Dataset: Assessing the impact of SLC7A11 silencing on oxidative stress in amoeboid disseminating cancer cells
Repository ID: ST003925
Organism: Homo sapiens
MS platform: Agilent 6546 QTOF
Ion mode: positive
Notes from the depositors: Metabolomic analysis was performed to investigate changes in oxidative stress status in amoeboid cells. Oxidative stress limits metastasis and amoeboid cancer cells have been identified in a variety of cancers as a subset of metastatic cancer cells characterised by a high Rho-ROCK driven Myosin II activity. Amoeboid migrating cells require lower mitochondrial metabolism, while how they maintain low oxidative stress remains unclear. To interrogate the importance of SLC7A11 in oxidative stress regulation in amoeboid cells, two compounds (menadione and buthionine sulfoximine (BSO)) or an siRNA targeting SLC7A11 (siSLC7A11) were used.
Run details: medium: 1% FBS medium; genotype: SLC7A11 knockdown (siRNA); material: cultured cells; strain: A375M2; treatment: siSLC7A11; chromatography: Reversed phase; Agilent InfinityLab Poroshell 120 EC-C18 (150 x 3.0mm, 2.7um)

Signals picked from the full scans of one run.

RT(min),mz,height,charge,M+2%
11.91,1064.229,6.8e3,-,-
11.93,1121.919,2.4e4,1,-
11.93,1200.416,2.3e4,-,-
11.93,1200.203,2.3e4,-,-
11.93,1051.741,2.2e4,1,-
11.93,1050.367,2.2e4,-,-
11.93,1120.590,2.1e4,1,-
11.93,1121.720,2.1e4,1,-
11.93,1121.656,2.0e4,-,-
11.93,1051.800,2.0e4,1,-
11.93,1201.989,2.0e4,1,-
11.93,1201.768,2.0e4,-,-
11.93,1201.914,1.9e4,1,-
11.93,1050.305,1.8e4,-,-
11.93,1201.698,1.8e4,-,-
11.93,1050.242,1.8e4,-,-
11.93,1051.675,1.7e4,1,-
11.93,1203.486,1.6e4,1,-
11.93,1203.410,1.6e4,-,-
11.93,1053.113,1.6e4,-,-
11.93,1050.552,1.6e4,1,-
11.93,1122.057,1.6e4,1,-
11.93,989.931,1.6e4,-,-
11.93,1120.128,1.6e4,3,-
11.93,1051.927,1.5e4,1,-
11.93,1053.173,1.5e4,1,-
11.93,1124.653,1.4e4,-,-
11.93,988.642,1.4e4,-,-
11.93,1120.205,1.4e4,3,-
11.93,1199.986,1.4e4,2,-
11.93,1200.434,1.4e4,-,-
11.93,1200.633,1.4e4,1,-
11.93,1051.612,1.4e4,1,-
11.93,1121.870,1.4e4,-,-
11.93,1294.289,1.3e4,-,-
11.93,988.579,1.2e4,-,-
11.93,1120.722,1.2e4,-,-
11.93,1292.680,1.2e4,-,-
11.93,1053.361,1.2e4,1,-
11.93,989.869,1.2e4,-,-
